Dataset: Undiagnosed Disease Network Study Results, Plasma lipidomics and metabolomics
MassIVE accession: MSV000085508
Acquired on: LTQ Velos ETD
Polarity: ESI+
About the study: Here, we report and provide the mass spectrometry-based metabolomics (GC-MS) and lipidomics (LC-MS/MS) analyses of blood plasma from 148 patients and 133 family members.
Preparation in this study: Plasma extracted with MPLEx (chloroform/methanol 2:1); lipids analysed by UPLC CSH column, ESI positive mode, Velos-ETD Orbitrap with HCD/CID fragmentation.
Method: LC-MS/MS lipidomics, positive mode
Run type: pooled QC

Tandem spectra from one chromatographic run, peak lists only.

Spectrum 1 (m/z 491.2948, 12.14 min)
m/z: 474.4650,475.3714,473.4759,432.4132,362.3133,123.0672,457.3682,456.7049,483.8245,445.4481,403.3546,157.0417,248.2389,447.3572,433.3609,155.1488,446.4762,448.2478,429.2885,141.0945,441.3654,404.2691
Height: 1.00,0.57,0.36,0.27,0.26,0.16,0.15,0.13,0.12,0.12,0.10,0.10,0.09,0.09,0.08,0.08,0.07,0.07,0.07,0.06,0.06,0.06

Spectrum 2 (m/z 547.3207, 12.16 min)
m/z: 529.5111,530.5133,528.6140,487.3340,489.4167,417.3584,511.5772,459.2401,512.4275,538.3353,447.2842,473.1884,471.4225,503.3722,419.0765,539.0237,295.2496,501.3677,433.4621,515.4431,443.3224,361.3955
Height: 1.00,0.32,0.26,0.18,0.15,0.15,0.12,0.11,0.07,0.07,0.07,0.06,0.06,0.06,0.06,0.05,0.05,0.05,0.05,0.05,0.04,0.04

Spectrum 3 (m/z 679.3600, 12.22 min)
m/z: 661.5347,662.6203,549.3912,619.4597,491.3657,643.3865,621.5084,660.6376,591.3939,493.3452,449.3227,623.4435,633.6875,605.3183,435.4142,575.4344,419.2129,487.5083,565.3328,644.4407,603.3736,289.1870
Height: 1.00,0.48,0.45,0.36,0.22,0.21,0.20,0.20,0.18,0.18,0.16,0.16,0.15,0.14,0.14,0.13,0.13,0.13,0.12,0.12,0.11,0.11

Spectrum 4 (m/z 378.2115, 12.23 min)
m/z: 360.2655,361.1550,99.0442,157.1466,115.0961,248.0962,359.3754,123.0970,101.0721,141.1533,97.1096,111.1477,95.0663,318.2449,343.2522,195.2063,173.0731,137.1186,231.1190,85.0742,327.1713,169.1717
Height: 1.00,0.92,0.68,0.56,0.53,0.50,0.29,0.29,0.28,0.25,0.24,0.23,0.22,0.19,0.16,0.13,0.13,0.12,0.11,0.10,0.10,0.09

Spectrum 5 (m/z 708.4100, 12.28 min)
m/z: 690.6571,621.3971,691.6214,648.3339,578.3798,673.5280,650.5044,649.4113,645.5238,663.7181,632.2421,689.8010,608.7656,634.3815,676.5430,313.2081,577.4568,662.4908,520.4233,587.0811,448.3130,636.4188
Height: 1.00,0.97,0.76,0.61,0.53,0.46,0.39,0.30,0.25,0.25,0.23,0.23,0.20,0.19,0.19,0.18,0.18,0.17,0.17,0.17,0.16,0.16

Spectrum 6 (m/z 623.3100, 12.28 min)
m/z: 623.3156,434.1568,433.1534,435.1599,147.1168,244.9970,377.0909,378.0945,148.1200,295.1088,321.0283,296.1126,566.2507,239.0469,189.1636,322.0315,246.0007,510.1893,190.1668,223.0516,279.1136,280.1180
Height: 1.00,0.99,0.67,0.16,0.15,0.13,0.12,0.11,0.07,0.06,0.05,0.05,0.05,0.04,0.04,0.04,0.03,0.03,0.03,0.03,0.03,0.02

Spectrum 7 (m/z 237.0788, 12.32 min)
m/z: 219.1737,191.2371,177.1691,201.1413,123.1334,104.1006,149.1961,175.1747,133.1727,151.1445,113.1192,161.1506,159.1760,218.2415,209.1662,193.2131,121.0309,153.1728
Height: 1.00,0.13,0.13,0.07,0.06,0.06,0.04,0.04,0.03,0.03,0.03,0.03,0.03,0.02,0.02,0.02,0.02,0.02

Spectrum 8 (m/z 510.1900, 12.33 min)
m/z: 223.0516,453.1222,510.1877,454.1253,224.0550,279.1140,397.0595,241.0620,280.1176,297.1244,398.0638,298.1271,242.0658,175.0155,143.0853
Height: 1.00,0.57,0.51,0.42,0.31,0.24,0.13,0.12,0.11,0.11,0.07,0.06,0.03,0.03,0.02

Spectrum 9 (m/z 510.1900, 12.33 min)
m/z: 453.1852,461.2105,454.1866,223.0645,279.1448,239.1387,237.0947,493.4325,460.4055,238.1109,397.1629,224.0287,280.1694,492.3635,398.1963,297.1989
Height: 1.00,0.79,0.56,0.15,0.11,0.11,0.09,0.06,0.05,0.05,0.04,0.04,0.03,0.03,0.03,0.02

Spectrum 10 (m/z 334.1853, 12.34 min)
m/z: 317.1240,316.1417,97.0406,171.1339,113.0589,115.0252,101.0027,169.0982,157.0455,299.2218,109.1095,167.2161,123.1286,187.1729,243.2278,155.1409,274.2909,129.1059,229.1145,149.1203,131.1679,306.1079
Height: 1.00,0.52,0.40,0.39,0.28,0.24,0.20,0.20,0.15,0.15,0.14,0.13,0.12,0.12,0.11,0.10,0.10,0.09,0.09,0.09,0.08,0.08

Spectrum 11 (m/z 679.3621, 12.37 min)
m/z: 661.3813,662.5203,619.4636,591.3970,549.4122,623.5219,635.2025,621.2725,618.7302,435.1958,603.4366,533.3682,421.3176,431.3352,563.3591,643.5721,447.4999,670.0408,335.2039,521.3111,377.1712,405.2945
Height: 1.00,0.53,0.39,0.31,0.24,0.19,0.15,0.15,0.14,0.14,0.13,0.13,0.11,0.11,0.11,0.11,0.10,0.10,0.10,0.10,0.10,0.09

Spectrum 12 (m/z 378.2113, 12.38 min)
m/z: 360.3461,99.0831,361.2708,248.1324,115.1417,318.1251,101.1225,97.1316,141.1284,157.0639,113.0620,123.1296,111.0882,343.3598,137.1481,142.1229,231.0291,264.2393,114.0752,320.2637,159.1833,332.2997
Height: 1.00,0.73,0.71,0.67,0.48,0.42,0.41,0.37,0.29,0.28,0.26,0.25,0.23,0.20,0.19,0.18,0.15,0.14,0.13,0.13,0.11,0.11

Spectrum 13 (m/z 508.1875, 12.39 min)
m/z: 459.1621,237.0776,490.4471,489.5696,311.0945,448.3634,491.4409,453.3034
Height: 1.00,0.26,0.08,0.05,0.03,0.03,0.03,0.02

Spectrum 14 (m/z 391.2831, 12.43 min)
m/z: 280.1057,149.0224,150.0154,375.1777,279.0887,374.2319,113.0744,167.0200,114.1252,71.0815,262.1667,373.2961,357.2491,261.2227,157.1360,99.0921,168.0403,332.2889,123.1269,341.1986,125.0552,127.0130
Height: 1.00,0.82,0.47,0.45,0.42,0.38,0.35,0.28,0.18,0.16,0.14,0.14,0.13,0.12,0.11,0.10,0.09,0.08,0.06,0.05,0.05,0.05

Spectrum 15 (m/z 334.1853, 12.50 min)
m/z: 317.1909,316.3041,115.1556,171.0632,113.1377,169.1903,157.1703,99.1348,149.1366,274.1678,215.1844,203.2476,271.2914,167.1620,139.1494,131.1171,204.2452,257.2312,143.1058,202.2295,127.1140,299.2560
Height: 1.00,0.59,0.29,0.27,0.20,0.19,0.18,0.18,0.14,0.14,0.13,0.12,0.11,0.11,0.11,0.10,0.09,0.09,0.08,0.08,0.08,0.08

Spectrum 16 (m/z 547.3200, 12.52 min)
m/z: 529.4100,530.2988,528.4581,417.1831,487.2893,512.2800,489.2334,503.2870,511.3372,459.3127,538.4693,415.0585,357.2441,433.3366,501.4325,485.5737,539.1182,133.0602,361.3413,335.2495,331.2530,245.1576
Height: 1.00,0.37,0.24,0.22,0.15,0.11,0.11,0.11,0.11,0.10,0.08,0.08,0.06,0.06,0.06,0.05,0.05,0.05,0.05,0.04,0.04,0.04

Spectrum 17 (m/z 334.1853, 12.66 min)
m/z: 317.1162,316.2334,97.0331,101.1334,171.1117,157.1004,113.1297,149.0689,169.0674,215.1852,99.1127,109.0859,274.2364,187.1891,299.2313,111.1059,271.1646,167.1621,204.2026,288.1689,125.1004,289.1572
Height: 1.00,0.62,0.32,0.27,0.24,0.20,0.19,0.19,0.18,0.16,0.15,0.12,0.10,0.09,0.08,0.08,0.08,0.07,0.07,0.06,0.05,0.05

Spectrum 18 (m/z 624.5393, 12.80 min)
m/z: 467.3603,327.1977,607.5420,273.2424,606.3409,177.0760,221.2137,133.1287,283.1669,589.5054,239.1184,265.2224,564.4024,566.3553,565.3478,309.2930,229.2130,615.4427
Height: 1.00,0.56,0.32,0.11,0.09,0.07,0.06,0.06,0.04,0.04,0.03,0.03,0.03,0.02,0.02,0.02,0.02,0.02

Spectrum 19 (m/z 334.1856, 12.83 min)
m/z: 317.1429,316.2538,101.1109,97.0679,169.1815,299.1652,115.0451,171.0706,109.0898,113.0945,149.0563,215.1601,204.1836,274.1710,131.0802,167.1472,271.1294,125.0415,203.2377,139.0820,298.2845,111.1028
Height: 1.00,0.73,0.36,0.30,0.29,0.25,0.25,0.24,0.22,0.22,0.17,0.17,0.15,0.13,0.13,0.12,0.11,0.11,0.10,0.10,0.09,0.09

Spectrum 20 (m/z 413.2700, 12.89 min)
m/z: 301.1352,395.2909,313.1761,283.2239,353.2889,325.2169,339.2855,396.2538,223.0772,394.4004,209.0345,171.1124,355.2499,123.1465,281.2782,367.4126,267.0992,377.3342,311.3080,269.2179,251.1955
Height: 1.00,0.57,0.35,0.18,0.17,0.14,0.11,0.10,0.09,0.08,0.08,0.08,0.08,0.07,0.07,0.07,0.06,0.05,0.05,0.05,0.05

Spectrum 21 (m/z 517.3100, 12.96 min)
m/z: 499.4016,500.2710,459.2671,457.2074,387.1698,498.6852,481.4171,443.3271,461.3411,385.3040,327.2548,485.3902,429.3362,475.2411,331.1752,329.2932,509.0146,313.1917,255.0859,441.3528,467.4035,419.2607
Height: 1.00,0.47,0.29,0.27,0.21,0.17,0.16,0.14,0.14,0.14,0.11,0.11,0.11,0.10,0.10,0.10,0.10,0.10,0.09,0.09,0.09,0.08

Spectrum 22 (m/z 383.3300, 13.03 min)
m/z: 365.2701,323.2040,253.1909,295.1778,347.3638,337.3459,123.1361,137.0660,309.2726,281.1250,157.1599,251.1738,197.1888,237.2075,223.0652,267.2030,321.2365,195.0996,325.3060,271.3385,265.2462,366.3546
Height: 1.00,0.28,0.27,0.22,0.17,0.14,0.13,0.13,0.09,0.07,0.07,0.07,0.07,0.06,0.06,0.06,0.06,0.06,0.06,0.06,0.06,0.06

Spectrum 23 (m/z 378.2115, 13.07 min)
m/z: 378.2163,361.1976,360.2684,99.0426,157.0514,115.1387,248.1421,141.0561,112.9902,101.0247,123.1020,111.0683,137.1184,109.0267,343.2261,124.9846,318.2502,139.1107,85.0740,231.1572,155.0865,287.2172
Height: 1.00,0.93,0.77,0.43,0.43,0.38,0.35,0.31,0.30,0.27,0.26,0.18,0.15,0.14,0.13,0.13,0.11,0.11,0.09,0.09,0.08,0.08

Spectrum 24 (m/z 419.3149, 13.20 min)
m/z: 275.1114,127.1291,419.3116,401.3529,293.1449,85.1024,402.2875,363.1652,359.1406,71.0778,261.1854,141.0989,383.2367,149.0939,331.2132,113.1173,289.2748,279.1990,274.0169,373.2701,361.2058,307.2859
Height: 1.00,0.91,0.63,0.48,0.37,0.25,0.19,0.11,0.11,0.10,0.09,0.08,0.07,0.07,0.07,0.06,0.06,0.05,0.05,0.04,0.04,0.04

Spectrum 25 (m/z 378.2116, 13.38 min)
m/z: 360.3307,361.2255,99.0160,113.0534,115.1015,157.1152,248.2079,342.3101,101.0311,141.1055,123.1449,111.0831,343.1805,333.6509,159.1084,287.1951,318.1418,191.2179,231.0464,319.2299,341.3091,139.0957
Height: 1.00,0.89,0.82,0.50,0.46,0.45,0.34,0.30,0.30,0.27,0.26,0.26,0.20,0.17,0.16,0.15,0.14,0.13,0.13,0.12,0.12,0.11

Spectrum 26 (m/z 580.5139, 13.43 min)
m/z: 423.3466,562.5095,283.1635,563.5041,184.0611,561.8647,273.1977,177.1056,133.0554,221.1240,265.1660
Height: 1.00,0.86,0.53,0.23,0.16,0.08,0.06,0.05,0.04,0.02,0.02

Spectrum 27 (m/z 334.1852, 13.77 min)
m/z: 317.1655,316.3439,97.1116,169.0296,274.2882,111.1348,171.1636,115.1183,167.1983,299.2303,157.1474,149.0909,109.1199,125.0772,204.1558,276.2245,243.1595,203.2220,290.2751,141.1562,289.2587,257.2400
Height: 1.00,0.66,0.36,0.30,0.26,0.22,0.21,0.20,0.18,0.18,0.13,0.13,0.12,0.11,0.11,0.11,0.10,0.09,0.09,0.08,0.08,0.07

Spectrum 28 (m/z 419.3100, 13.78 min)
m/z: 149.0232,123.0795,401.3026,99.0437,388.4475,123.1167,113.0595,338.0428,160.1452,235.1349,358.2906,361.2177,340.2219,153.9046,120.1331
Height: 1.00,0.09,0.06,0.05,0.05,0.04,0.04,0.04,0.04,0.04,0.04,0.04,0.03,0.03,0.03

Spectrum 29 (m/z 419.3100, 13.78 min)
m/z: 275.1370,127.1247,401.3345,293.2157,149.0387,289.1416,261.2527,402.2349,71.0742,363.2420,141.1486,359.2670,361.1457,383.3277,331.3682,279.1696,384.3192,307.1370,373.3007,233.1662,305.2024,400.4549
Height: 1.00,0.64,0.43,0.24,0.11,0.10,0.10,0.09,0.08,0.07,0.07,0.06,0.06,0.04,0.04,0.04,0.03,0.03,0.03,0.03,0.02,0.02

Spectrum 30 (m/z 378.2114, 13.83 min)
m/z: 360.3718,361.1968,99.0409,115.1377,248.2644,157.0229,113.1230,318.2365,123.1234,95.1096,141.1447,111.1071,343.2798,359.3272,109.1292,290.2279,125.0940,333.2991,195.2196,159.2074,304.1783,137.1226
Height: 1.00,0.68,0.41,0.34,0.33,0.30,0.26,0.21,0.19,0.19,0.18,0.16,0.16,0.14,0.12,0.10,0.10,0.10,0.09,0.08,0.08,0.07

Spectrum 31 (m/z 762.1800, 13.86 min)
m/z: 727.1660,711.1303,726.5176,744.6538,745.6252,743.6240,631.4713,701.6050
Height: 1.00,0.27,0.21,0.08,0.04,0.03,0.02,0.02

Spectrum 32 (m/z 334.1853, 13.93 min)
m/z: 317.1722,316.2654,101.1312,169.1270,171.2007,149.1528,157.1516,109.1368,167.1225,123.1254,113.0943,274.2532,299.2177,257.2360,215.1865,204.1856,131.1118,111.1248,127.1414,271.2288,292.3374,289.1160
Height: 1.00,0.71,0.34,0.32,0.30,0.26,0.20,0.19,0.18,0.17,0.16,0.16,0.15,0.11,0.11,0.10,0.10,0.09,0.09,0.09,0.08,0.08

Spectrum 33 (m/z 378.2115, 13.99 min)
m/z: 360.3315,361.2568,99.0224,115.0491,97.0866,157.1261,113.1015,101.1089,248.2069,318.2582,123.1317,111.0605,141.1528,343.2881,155.1803,139.1174,109.1420,327.2943,319.6551,85.0772,289.1939,287.1706
Height: 1.00,0.78,0.50,0.47,0.40,0.30,0.28,0.26,0.26,0.24,0.23,0.20,0.20,0.18,0.15,0.12,0.11,0.10,0.09,0.09,0.08,0.07

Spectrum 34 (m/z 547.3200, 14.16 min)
m/z: 529.4657,530.5037,528.5058,417.3033,487.2085,489.2492,459.2855,473.1317,515.4775,511.5699,538.5767,471.3229,343.2705,262.2909,501.3837,359.2666,375.1422,283.1702,433.2412,485.2708,269.1527,512.4716
Height: 1.00,0.39,0.22,0.20,0.20,0.12,0.10,0.09,0.08,0.07,0.07,0.07,0.06,0.05,0.05,0.05,0.05,0.05,0.04,0.04,0.04,0.04

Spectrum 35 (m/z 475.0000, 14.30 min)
m/z: 457.3316,419.2727,458.3832,456.5373,415.2210,439.4293,387.3576,363.1620,459.2330,429.3162,345.3228,466.0459,440.2866,417.2771,123.1561,431.4129,416.4643,411.2386,414.4732,403.1816,251.1909,446.5091
Height: 1.00,0.74,0.27,0.25,0.22,0.17,0.12,0.12,0.09,0.08,0.08,0.08,0.08,0.08,0.07,0.07,0.06,0.06,0.05,0.05,0.05,0.05

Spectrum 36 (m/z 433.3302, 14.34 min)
m/z: 141.1079,275.1459,289.1039,127.1096,433.3261,415.3180,293.1112,416.2585,307.1515,99.1000,373.3033,414.4693,375.2423,397.4158,322.9603,149.0669,274.2633,387.2780,398.3253,303.2635,321.0607,345.1900
Height: 1.00,1.00,0.98,0.86,0.68,0.55,0.49,0.42,0.41,0.26,0.09,0.09,0.09,0.08,0.08,0.08,0.08,0.06,0.06,0.06,0.06,0.05

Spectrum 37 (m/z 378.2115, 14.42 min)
m/z: 360.0916,361.1933,115.0949,248.0861,157.0833,97.1054,123.1297,111.1389,318.2838,113.0537,141.1228,343.2810,290.1811,155.1191,139.1426,109.0808,195.1714,137.1529,289.3220,96.1315,350.2988,131.1425
Height: 1.00,0.66,0.45,0.40,0.34,0.33,0.28,0.24,0.22,0.22,0.19,0.19,0.12,0.11,0.10,0.10,0.10,0.09,0.09,0.08,0.08,0.08

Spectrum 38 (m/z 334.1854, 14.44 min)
m/z: 317.2291,316.3833,97.0687,171.1970,113.0988,169.0769,115.1293,167.1204,215.1953,298.2686,299.2386,149.1130,99.1161,157.1095,274.3424,164.1939,204.1827,125.1254,289.3152,187.1931,123.1453,271.1848
Height: 1.00,0.81,0.37,0.35,0.30,0.27,0.26,0.24,0.22,0.20,0.19,0.18,0.15,0.14,0.14,0.14,0.11,0.09,0.09,0.09,0.09,0.09

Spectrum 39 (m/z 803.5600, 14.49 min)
m/z: 219.1744,220.1778,184.0732,221.1804,185.0756,113.9839,299.0036,265.1972,398.2685,286.0656,643.8011,414.6873,323.7447
Height: 1.00,0.71,0.62,0.18,0.10,0.07,0.06,0.06,0.05,0.05,0.05,0.05,0.05

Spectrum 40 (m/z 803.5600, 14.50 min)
m/z: 219.2072,220.1855,786.6223,785.9036,221.1590,730.4940,784.8541,729.6097,203.2237,204.1400,673.5173,561.2986
Height: 1.00,0.79,0.51,0.29,0.19,0.12,0.09,0.05,0.05,0.05,0.03,0.03

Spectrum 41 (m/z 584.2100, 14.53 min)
m/z: 535.2441,237.1239,239.1085,534.6370,238.1061,373.1742,567.5273,313.1844,533.5837
Height: 1.00,0.14,0.12,0.12,0.06,0.04,0.03,0.02,0.02

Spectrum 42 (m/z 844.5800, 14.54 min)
m/z: 826.5187,784.6171,724.5699,520.5292,502.4120,827.6190,785.6199,786.8228,264.3186,809.6680,714.4921,757.0139,713.5287,801.6199,674.3987,767.9910,255.2528,814.6801,798.4811,800.4791,469.3876,723.2966
Height: 1.00,0.73,0.52,0.46,0.27,0.27,0.26,0.24,0.22,0.20,0.19,0.19,0.15,0.15,0.15,0.14,0.14,0.14,0.14,0.13,0.12,0.12

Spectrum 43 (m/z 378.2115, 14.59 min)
m/z: 360.2850,361.3070,99.0844,248.2025,97.0802,112.9622,123.0537,141.1509,115.0978,343.1833,111.1192,318.3112,157.1202,359.4110,290.3309,317.6934,195.1949,114.0510,334.3146,131.1133,125.0467,171.1136
Height: 1.00,0.54,0.44,0.37,0.32,0.31,0.30,0.29,0.28,0.21,0.21,0.20,0.19,0.19,0.17,0.15,0.14,0.14,0.13,0.12,0.10,0.10

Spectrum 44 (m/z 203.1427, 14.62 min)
m/z: 161.1837,143.0692,185.2116,175.1017,162.1063,147.1696,159.2086,133.1625,169.1604,150.0975,101.1259
Height: 1.00,0.83,0.71,0.58,0.28,0.22,0.14,0.13,0.08,0.07,0.05

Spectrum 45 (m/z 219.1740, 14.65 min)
m/z: 219.1757,203.1863,201.1589,161.2003,135.1288,149.1928,175.1389,163.2043,105.0984,177.1549,125.0879,178.0144
Height: 1.00,0.47,0.37,0.11,0.10,0.04,0.04,0.04,0.03,0.02,0.02,0.01

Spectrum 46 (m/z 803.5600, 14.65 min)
m/z: 219.1741,184.0732,220.1775,221.1807,185.0761,434.7412,368.0900,655.9750,208.2621,252.8593,143.9009,123.0401,704.1541,453.7386,716.0518
Height: 1.00,0.91,0.61,0.17,0.09,0.05,0.05,0.04,0.04,0.04,0.04,0.04,0.04,0.04,0.04

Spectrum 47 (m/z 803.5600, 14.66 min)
m/z: 219.1550,220.1627,786.3245,221.1548,730.5777,784.8298,803.5485,729.6766,203.0768,562.2711,204.1095,673.3683,184.0204,743.5122,561.2702,617.3193
Height: 1.00,0.82,0.80,0.19,0.12,0.10,0.09,0.08,0.05,0.04,0.04,0.03,0.03,0.03,0.03,0.02

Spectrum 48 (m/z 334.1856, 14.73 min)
m/z: 317.1540,316.1716,101.0973,97.0582,169.0408,171.1102,274.2844,99.0894,149.1537,299.0341,167.0832,157.0964,109.1196,131.1428,204.1669,187.1825,215.2030,125.0973,123.0844,183.1342,211.2494,139.0903
Height: 1.00,0.85,0.38,0.34,0.33,0.25,0.24,0.22,0.19,0.19,0.17,0.17,0.13,0.11,0.11,0.11,0.10,0.09,0.08,0.08,0.08,0.07

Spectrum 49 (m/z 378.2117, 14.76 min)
m/z: 360.2573,361.1961,99.1209,157.1458,97.0578,123.1086,115.0519,248.0592,113.0760,359.3473,111.0963,343.1901,195.2110,318.1462,95.0817,85.0475,155.1920,320.1266,109.0645,341.9945,137.0958,171.1819
Height: 1.00,0.87,0.59,0.44,0.42,0.41,0.39,0.34,0.34,0.33,0.29,0.20,0.19,0.19,0.19,0.16,0.16,0.14,0.13,0.11,0.10,0.10

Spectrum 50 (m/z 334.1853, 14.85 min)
m/z: 317.1394,316.2358,171.0682,101.1245,299.1820,169.1993,97.0934,157.1326,99.0967,115.0834,274.2550,113.0888,215.1872,111.1218,109.1194,167.0975,243.2797,149.1263,141.1005,123.1376,271.2415,139.1097
Height: 1.00,0.56,0.29,0.25,0.24,0.23,0.20,0.19,0.19,0.18,0.17,0.17,0.16,0.16,0.15,0.13,0.11,0.10,0.08,0.08,0.07,0.07

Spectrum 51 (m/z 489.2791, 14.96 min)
m/z: 471.3708,480.8864,472.3025,401.2101,377.2961,317.1324,431.4544,445.3622,359.2734,327.3376,453.3312,328.4061,470.4488,413.3069,429.4684,428.8035,415.2163,443.4880,433.3879,357.3469,283.2216,454.3318
Height: 1.00,0.69,0.60,0.56,0.33,0.21,0.18,0.14,0.14,0.13,0.13,0.13,0.12,0.12,0.11,0.11,0.11,0.11,0.11,0.08,0.08,0.07

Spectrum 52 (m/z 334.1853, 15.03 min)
m/z: 317.2451,316.2935,97.1065,215.2284,169.1420,157.1926,101.0821,113.1126,123.1436,115.1129,149.1099,167.1507,299.2794,274.2448,141.0619,204.2284,139.1537,271.2653,257.2135,243.1766,298.3077,292.2397
Height: 1.00,0.72,0.42,0.30,0.28,0.27,0.23,0.21,0.19,0.16,0.16,0.15,0.15,0.13,0.12,0.12,0.12,0.11,0.10,0.10,0.07,0.07

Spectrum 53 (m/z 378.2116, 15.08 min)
m/z: 360.3099,361.2164,99.0541,115.1031,113.0488,157.1665,111.0895,97.1002,141.0731,248.2271,101.0734,123.1558,318.3062,231.1685,343.2436,95.1131,131.1531,171.1947,155.1892,342.3853,332.2799,191.1155
Height: 1.00,0.74,0.61,0.36,0.36,0.34,0.32,0.31,0.29,0.28,0.27,0.26,0.23,0.19,0.19,0.16,0.13,0.12,0.12,0.11,0.11,0.09

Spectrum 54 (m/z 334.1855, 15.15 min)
m/z: 317.1183,316.1667,101.0041,99.0828,169.1559,171.1203,167.1263,109.1156,115.1171,215.1488,274.1972,113.0908,157.1626,149.1381,110.8915,141.1566,299.1785,276.2874,267.2207,259.1546,204.1804,271.0385
Height: 1.00,0.57,0.33,0.29,0.28,0.27,0.25,0.24,0.22,0.21,0.19,0.17,0.16,0.16,0.14,0.14,0.11,0.09,0.09,0.08,0.08,0.08

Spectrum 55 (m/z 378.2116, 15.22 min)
m/z: 360.3021,361.2515,99.1119,115.1200,248.1899,123.0899,157.1130,141.1170,112.9821,318.3888,101.1409,155.1139,142.1635,315.3342,343.3005,369.7568,271.2560,139.1668,342.2957,320.3584,159.1977,332.1513
Height: 1.00,0.94,0.75,0.72,0.72,0.64,0.55,0.45,0.37,0.26,0.26,0.21,0.21,0.16,0.14,0.13,0.13,0.12,0.11,0.10,0.10,0.10

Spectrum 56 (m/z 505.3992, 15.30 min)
m/z: 505.4066,487.4130,488.3113,445.4164,417.4059,447.3567,461.4109,486.5428,375.3415,469.4725,489.1899,391.2176,405.2732,401.3294,497.1396,332.2855,321.3185,283.1064,209.0569,470.3344,123.1332,496.4511
Height: 1.00,0.66,0.24,0.20,0.13,0.12,0.10,0.10,0.08,0.07,0.07,0.07,0.05,0.05,0.04,0.04,0.04,0.04,0.04,0.04,0.04,0.03

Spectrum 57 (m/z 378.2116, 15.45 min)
m/z: 360.2663,361.2602,99.0473,157.0076,97.1293,111.0569,359.3586,113.0298,123.1066,248.1277,141.0933,343.2092,101.0247,318.1556,155.1871,95.1321,342.0862,319.2657,289.3506,231.1499,334.3199,332.2964
Height: 1.00,0.71,0.65,0.41,0.41,0.36,0.36,0.34,0.31,0.29,0.29,0.28,0.26,0.22,0.16,0.16,0.15,0.11,0.11,0.11,0.11,0.09

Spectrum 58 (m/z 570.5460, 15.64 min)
m/z: 272.3356,225.2297,328.3719,496.6018,553.5010,149.1293,135.1512,552.6263,123.1341,121.0938,207.2184,514.6855,153.1799
Height: 1.00,0.44,0.15,0.13,0.13,0.07,0.07,0.05,0.04,0.03,0.03,0.03,0.03

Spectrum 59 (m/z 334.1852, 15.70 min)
m/z: 317.2246,316.2941,171.2169,169.2133,299.2599,157.1762,288.2747,109.0707,149.1176,274.1993,167.1527,123.1349,101.0770,215.1866,203.1104,298.2345,315.3566,111.0835,131.0724,306.2245,267.2737,139.1488
Height: 1.00,0.64,0.23,0.21,0.19,0.19,0.18,0.18,0.17,0.14,0.12,0.12,0.11,0.11,0.09,0.09,0.08,0.07,0.06,0.05,0.05,0.05

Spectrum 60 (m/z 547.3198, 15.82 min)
m/z: 529.4994,530.3583,528.7071,487.1939,417.2160,459.3705,489.5452,512.2966,346.1189,488.9255,503.3420,345.1889,511.5196,347.2524,538.2778,501.3916,403.2499,385.2255,447.2910,285.0493,435.4463,539.1187
Height: 1.00,0.61,0.48,0.28,0.27,0.16,0.12,0.12,0.11,0.10,0.09,0.08,0.07,0.07,0.07,0.06,0.06,0.06,0.06,0.05,0.05,0.05

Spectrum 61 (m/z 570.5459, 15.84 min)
m/z: 272.3067,225.2117,514.3177,254.2855,328.3459,496.5659,553.4741,135.1265,513.3944,137.1304,149.1434,121.0478,123.1134,151.1390,153.1889,552.7590
Height: 1.00,0.49,0.21,0.19,0.14,0.13,0.09,0.07,0.05,0.05,0.04,0.03,0.03,0.03,0.03,0.03

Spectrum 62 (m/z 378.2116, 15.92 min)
m/z: 360.4062,361.2679,99.0939,157.1613,123.0900,248.2817,141.1535,343.2305,111.1197,142.1413,227.1433,109.1276,320.2543,195.2210,301.1841,125.1322,153.1114,139.1316,319.3784,303.1441,131.1754,137.1642
Height: 1.00,0.76,0.63,0.40,0.39,0.33,0.29,0.25,0.21,0.15,0.11,0.11,0.10,0.10,0.10,0.10,0.09,0.09,0.09,0.09,0.09,0.09

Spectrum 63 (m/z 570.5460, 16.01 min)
m/z: 272.3193,225.2388,254.2939,328.3603,496.5737,135.0990,271.2483,149.1311,207.2458,514.4905,123.1182,137.1167,553.5341,121.1197,163.1356,172.2036
Height: 1.00,0.48,0.19,0.17,0.11,0.08,0.07,0.06,0.05,0.05,0.05,0.04,0.04,0.03,0.03,0.03
